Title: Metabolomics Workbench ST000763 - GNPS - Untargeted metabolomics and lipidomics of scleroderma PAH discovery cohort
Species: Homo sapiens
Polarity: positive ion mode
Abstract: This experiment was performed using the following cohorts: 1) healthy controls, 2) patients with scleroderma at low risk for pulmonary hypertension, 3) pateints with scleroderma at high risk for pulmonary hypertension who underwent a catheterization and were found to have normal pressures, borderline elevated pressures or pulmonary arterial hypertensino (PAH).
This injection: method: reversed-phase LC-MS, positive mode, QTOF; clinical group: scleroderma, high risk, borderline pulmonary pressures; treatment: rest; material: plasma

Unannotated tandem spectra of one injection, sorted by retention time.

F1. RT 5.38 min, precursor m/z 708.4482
[621.3417,100.00] [88.1132,63.38] [184.0746,35.11] [649.4942,21.83] [88.0774,17.17] [678.9966,12.59] [691.3686,12.06] [525.5085,11.22] [650.4319,8.74] [691.3450,6.92] [495.5027,6.67] [567.4409,6.41] [488.4874,6.36] [621.3804,5.95] [593.5214,5.22] [506.4999,4.27] [689.5496,4.02] [706.2133,3.90] [704.5134,3.90]

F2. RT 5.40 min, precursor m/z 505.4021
[505.3992,100.00] [59.0623,52.00] [470.3755,17.54] [362.1189,4.20] [117.0340,3.18] [488.3252,1.63]

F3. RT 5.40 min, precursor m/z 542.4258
[542.4263,100.00] [507.3335,62.01] [114.0656,19.12] [225.0069,15.53] [235.0280,10.31] [100.1095,7.33] [477.2834,5.72] [222.9902,5.08] [495.3060,3.49] [253.0351,3.33] [429.3634,2.17] [241.0001,1.63] [207.0045,1.51]

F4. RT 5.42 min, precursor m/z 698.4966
[639.4467,100.00] [515.4906,49.55] [515.4637,43.36] [653.4445,38.35] [689.5363,21.48] [689.5659,21.48] [681.4971,14.24] [638.4706,13.79] [483.5013,11.99] [184.0758,11.11] [119.0888,8.72] [638.3939,6.89] [119.0798,5.95]

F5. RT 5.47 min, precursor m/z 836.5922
[778.5349,100.00] [184.0723,13.66] [651.5339,2.97]

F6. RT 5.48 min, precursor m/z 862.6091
[804.5517,100.00] [862.6025,21.56] [184.0733,10.46]

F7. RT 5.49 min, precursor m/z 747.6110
[689.5587,100.00] [747.6028,96.63] [184.0734,48.34] [729.5813,2.97]

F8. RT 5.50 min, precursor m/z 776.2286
[776.2310,100.00] [371.1017,31.35] [355.0687,30.59] [717.4438,25.37] [593.4529,23.88] [429.0899,18.52] [445.1200,15.84] [741.1929,13.81] [341.0174,13.38] [281.0520,13.36] [503.1091,11.75] [617.1790,7.97] [730.5419,7.25] [184.0748,7.21] [297.0820,5.20] [519.1360,5.06] [223.0645,4.02] [266.9950,3.74] [415.0316,3.25] [389.1167,3.06] [571.4750,2.50] [754.5388,2.37]

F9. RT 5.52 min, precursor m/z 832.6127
[774.5626,100.00] [184.0730,55.99] [647.4537,27.81] [687.4819,24.23] [731.5438,11.43] [676.4529,9.58] [563.3564,9.17] [607.4244,5.74] [550.3599,5.26] [686.4882,4.65] [786.5766,4.54] [733.5532,4.52] [750.5593,4.24] [675.4510,3.74] [730.5314,3.57] [733.5297,3.48] [752.5145,3.36] [222.0874,3.33] [732.5518,3.25] [732.5236,3.15] [632.4157,3.14] [550.3419,2.87]

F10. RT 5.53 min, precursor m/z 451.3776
[451.3748,100.00] [352.3598,51.66] [409.3336,27.05] [391.3186,20.34] [151.0747,13.27] [165.0885,12.18] [265.1790,11.44] [293.2141,11.05] [177.0909,8.97] [307.2257,8.01] [321.2441,7.37] [335.2586,6.27] [85.1048,6.11] [201.1285,5.67] [251.1590,5.07] [71.0870,4.91] [373.2983,4.19] [303.2355,4.18] [367.1887,3.94] [350.1523,3.85] [317.2488,3.66] [163.0741,3.65]

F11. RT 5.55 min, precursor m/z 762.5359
[621.4873,100.00] [184.0732,80.69] [704.5251,8.34] [337.2735,6.78] [745.5524,5.17] [760.1416,2.43]

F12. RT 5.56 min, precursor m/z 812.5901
[754.5363,100.00] [184.0726,16.85] [627.5252,5.03] [752.5180,3.36]

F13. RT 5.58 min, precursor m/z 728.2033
[184.0717,100.00] [185.0769,18.74] [219.1766,17.20] [125.0041,7.35] [709.5674,4.09] [709.5430,2.73] [219.1897,2.27]

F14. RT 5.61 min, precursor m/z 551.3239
[551.3295,100.00] [439.2012,91.21] [495.2666,57.18] [383.1414,36.16] [327.0761,18.54]

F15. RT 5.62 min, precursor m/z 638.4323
[621.3087,100.00] [638.4232,45.39] [509.1845,21.06] [565.2441,13.61] [88.1132,8.04] [453.1198,6.03] [335.1753,4.88] [271.2043,3.68] [223.0538,3.03] [279.1176,2.44]

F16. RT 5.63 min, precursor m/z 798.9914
[184.0735,100.00] [740.5350,44.09]

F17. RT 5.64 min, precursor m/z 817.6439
[730.5374,100.00] [759.5654,21.51] [184.0724,19.56] [219.1753,9.05] [744.4590,7.21] [576.2670,5.37] [688.3889,4.88] [817.6353,4.57] [217.1560,3.52] [632.3347,3.26] [782.5363,2.98] [718.5231,2.94] [806.5000,2.05]

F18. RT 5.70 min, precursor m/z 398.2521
[319.1965,100.00] [398.2540,63.87] [320.1966,61.96] [293.1765,15.10] [100.1121,9.53] [294.1845,8.78] [163.0135,5.81] [293.1913,5.36] [268.1649,2.80] [256.9592,2.74] [86.0954,2.51] [196.0692,2.39] [88.1142,2.00]

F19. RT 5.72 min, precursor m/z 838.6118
[780.5520,100.00] [838.6027,24.27] [184.0730,11.74] [578.5202,2.07]

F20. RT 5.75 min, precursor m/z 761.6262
[703.5750,100.00] [184.0738,33.79]

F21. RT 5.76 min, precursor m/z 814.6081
[756.5510,100.00] [814.6010,18.51] [184.0723,17.53] [631.4728,2.32] [673.5041,2.13]

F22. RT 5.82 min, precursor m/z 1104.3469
[703.5759,100.00] [725.5583,88.23] [1104.3318,63.53] [802.5326,23.35] [184.0724,17.42] [780.5447,16.72] [666.4835,15.56] [542.4752,4.44] [726.5611,3.57] [704.5626,3.35] [743.4470,2.54] [619.4778,2.32] [704.5915,2.14] [963.6254,2.06]

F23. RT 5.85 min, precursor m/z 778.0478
[756.5530,100.00] [184.0727,37.57] [757.5519,13.82] [719.4617,8.44] [758.5577,7.77] [595.4681,7.54] [726.5599,3.54] [725.5562,3.48] [778.0505,2.69] [185.0759,2.63]

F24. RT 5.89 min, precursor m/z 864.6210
[806.5684,100.00] [864.6117,26.03] [184.0731,11.56] [604.5383,4.50]

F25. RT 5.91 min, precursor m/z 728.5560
[184.0731,100.00] [669.4457,78.45] [545.4532,46.73] [523.4720,22.02] [146.9817,12.46]

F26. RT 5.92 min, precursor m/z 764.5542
[764.5552,100.00] [706.5377,30.05] [184.0732,23.07] [623.5020,17.85] [337.2745,1.20] [579.5350,1.08]

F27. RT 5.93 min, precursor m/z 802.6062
[744.5523,100.00] [619.4672,28.58] [743.4586,28.24] [184.0723,17.43] [219.1727,13.63] [220.1770,5.29] [785.5256,2.78] [603.5353,2.16] [502.3255,2.03]

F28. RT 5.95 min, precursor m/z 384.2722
[384.2722,100.00] [162.9456,20.37] [375.2665,19.68] [262.2502,10.50] [222.0188,5.43] [118.9200,2.71] [322.2475,1.87] [136.9305,1.71] [184.0718,1.65] [264.2669,1.46] [86.0961,1.46] [381.1502,1.44] [253.1557,1.14] [292.2923,1.00] [369.2639,0.83] [180.9606,0.73] [252.1519,0.66] [93.0653,0.65] [266.1694,0.59] [166.0602,0.58] [345.7347,0.56] [135.9248,0.55]

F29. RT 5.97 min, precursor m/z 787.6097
[729.5895,100.00] [184.0724,36.59] [728.4739,4.40] [604.4999,2.69] [185.0755,2.42] [646.4908,2.14]

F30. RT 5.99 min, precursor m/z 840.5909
[782.5673,100.00] [840.5914,88.82] [184.0727,21.92]

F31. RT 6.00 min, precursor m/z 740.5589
[740.5521,100.00] [599.5031,43.43] [184.0732,19.29] [681.4952,0.88]

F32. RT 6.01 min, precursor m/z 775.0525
[775.0522,100.00] [716.5464,19.93] [770.5707,13.51] [616.1838,11.64] [184.0714,11.29] [716.5771,10.49] [732.5540,5.86] [754.5150,3.96] [754.5537,3.96] [646.9193,3.67] [755.5400,1.49] [478.3216,1.18] [733.5549,0.98] [623.4944,0.90] [610.9240,0.89]

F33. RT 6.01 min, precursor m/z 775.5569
[775.5557,100.00] [717.5670,27.95] [184.0729,13.20] [603.5381,5.32] [616.1832,4.61] [550.2983,4.54] [450.3016,1.31] [478.3318,1.31] [716.5859,1.24] [86.0982,0.86] [715.3038,0.83] [185.0797,0.81] [551.3318,0.73] [185.0869,0.63]

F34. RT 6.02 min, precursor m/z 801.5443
[801.5495,100.00] [219.1749,44.48] [784.5299,12.27] [184.0749,6.74] [784.5002,3.10] [203.1462,1.69] [502.3274,1.42] [185.0724,1.29] [560.2809,1.12]

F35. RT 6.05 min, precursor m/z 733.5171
[184.0730,100.00] [185.0761,30.06] [124.9999,4.94] [731.2139,4.18] [86.0976,2.04]

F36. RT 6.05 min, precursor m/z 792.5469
[603.5334,100.00] [184.0740,46.46] [734.5579,14.41] [775.5479,10.30] [651.5304,7.51] [733.5623,6.32] [754.5410,3.26] [705.5892,3.01] [185.0779,2.76] [623.5135,2.76]

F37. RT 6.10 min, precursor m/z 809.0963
[184.0735,100.00] [185.0764,20.13] [186.0778,7.94] [124.9999,4.28]

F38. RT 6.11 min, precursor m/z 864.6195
[806.5696,100.00] [864.6218,18.58] [184.0732,11.30]

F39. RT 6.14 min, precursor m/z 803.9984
[782.5683,100.00] [783.5731,97.75] [184.0733,77.05] [758.5695,67.04] [784.5739,48.44] [745.4766,42.48] [621.4841,35.60] [185.0774,7.71] [599.4980,2.96]

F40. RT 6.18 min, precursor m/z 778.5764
[758.5676,100.00] [184.0732,30.03] [503.3339,4.30] [502.3201,4.11] [478.3261,4.04] [623.5030,3.29] [479.3321,3.21] [649.9190,2.61] [575.5103,2.20]

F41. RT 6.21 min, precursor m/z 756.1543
[184.0751,100.00] [125.0034,7.80] [185.0708,6.10]

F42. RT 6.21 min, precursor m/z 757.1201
[184.0736,100.00] [185.0763,6.63] [125.0033,4.97] [496.3382,2.83]

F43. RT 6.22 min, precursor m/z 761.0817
[184.0736,100.00] [185.0765,30.52] [186.0779,13.60] [125.0001,4.37] [86.0977,2.10]

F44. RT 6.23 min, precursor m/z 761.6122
[184.0736,100.00] [185.0767,51.47] [186.0779,39.08] [187.0807,6.19] [759.1448,4.84] [125.0001,3.83]

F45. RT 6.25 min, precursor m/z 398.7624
[319.1930,100.00] [398.7658,31.84] [295.1937,11.96] [124.9969,2.76] [221.0822,2.75]

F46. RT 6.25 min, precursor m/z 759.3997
[184.0728,100.00] [185.0751,34.84] [757.1492,12.26] [125.0002,8.93] [86.0980,4.10] [497.3416,3.55] [496.3397,3.12] [184.9616,2.83]

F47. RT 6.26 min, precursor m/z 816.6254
[758.5680,100.00] [184.0729,16.55] [808.5839,2.62]

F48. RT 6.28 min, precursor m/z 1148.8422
[780.5504,100.00] [758.5687,85.50] [1148.8368,74.85] [781.5534,54.69] [759.5686,35.38] [184.0714,10.47] [721.4734,6.32] [722.4913,6.08] [760.5769,4.28] [597.4975,3.58] [782.5497,2.36] [598.4869,2.17]

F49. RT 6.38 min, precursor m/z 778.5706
[778.5713,100.00] [637.5189,20.86] [184.0723,16.69] [623.5162,0.57]

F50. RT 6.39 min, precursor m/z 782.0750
[184.0728,100.00] [780.5435,3.67] [185.0764,3.48]

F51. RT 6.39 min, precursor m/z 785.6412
[184.0726,100.00] [185.0752,37.54] [783.0802,17.68] [125.0000,10.59] [184.9607,5.23] [86.0978,4.28] [497.3416,3.11] [184.8563,2.50] [602.5226,2.28]

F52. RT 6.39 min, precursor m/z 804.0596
[804.0582,100.00] [528.3433,7.93] [784.5870,6.95] [478.3304,6.01] [785.5865,5.15] [601.5208,3.56] [184.0719,3.55] [529.3479,3.13] [479.3316,2.39] [602.5256,2.03] [504.3431,1.80] [763.4631,1.80] [503.3264,1.76] [690.2817,1.18] [662.4264,1.18] [675.9483,1.16] [502.3143,1.12] [675.9278,1.11] [782.5609,1.09] [502.3335,1.00] [662.9307,0.96] [650.9369,0.92]

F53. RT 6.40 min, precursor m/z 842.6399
[784.5851,100.00] [842.6302,25.20] [184.0733,12.18]

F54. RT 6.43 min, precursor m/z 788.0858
[184.0737,100.00] [185.0762,39.16] [186.0785,25.84] [785.5856,5.64] [784.5850,4.99] [125.0000,4.07] [773.5922,3.99] [187.0815,3.77]

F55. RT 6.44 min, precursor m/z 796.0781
[184.0734,100.00] [784.5795,78.61] [785.5873,61.96] [796.0718,18.43] [747.4904,10.75] [623.4993,9.21] [748.4921,8.84] [624.4984,6.59] [766.5723,5.44] [185.0760,5.33] [579.5335,4.78] [528.3451,3.23] [601.5151,2.32] [124.9995,2.27] [580.5383,2.13] [186.0794,2.01] [606.5452,2.01]

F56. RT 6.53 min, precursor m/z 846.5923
[846.6017,100.00] [184.0729,13.83] [786.4725,13.28] [759.5688,3.49] [764.5594,2.95] [705.4850,0.80] [788.6285,0.62] [743.4329,0.61]

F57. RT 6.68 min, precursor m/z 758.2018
[184.0730,100.00] [185.0766,4.42] [124.9993,2.41]

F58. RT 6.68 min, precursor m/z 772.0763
[184.0730,100.00] [760.5840,39.09] [761.5848,36.49] [185.0759,14.26] [772.0723,10.79] [723.4892,5.46] [599.5028,4.82] [724.4956,4.60] [124.9994,3.41] [600.5057,2.94]

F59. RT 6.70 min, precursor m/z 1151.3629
[782.5657,100.00] [760.5808,78.56] [1151.3564,46.92] [723.4960,12.23] [184.0704,8.18] [599.5006,6.52] [783.5697,6.36] [761.5760,6.27] [781.5661,2.93] [770.6098,2.49] [762.5927,2.47] [798.5955,2.16]

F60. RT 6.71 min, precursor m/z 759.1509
[184.0732,100.00] [185.0755,11.24] [125.0003,3.27]
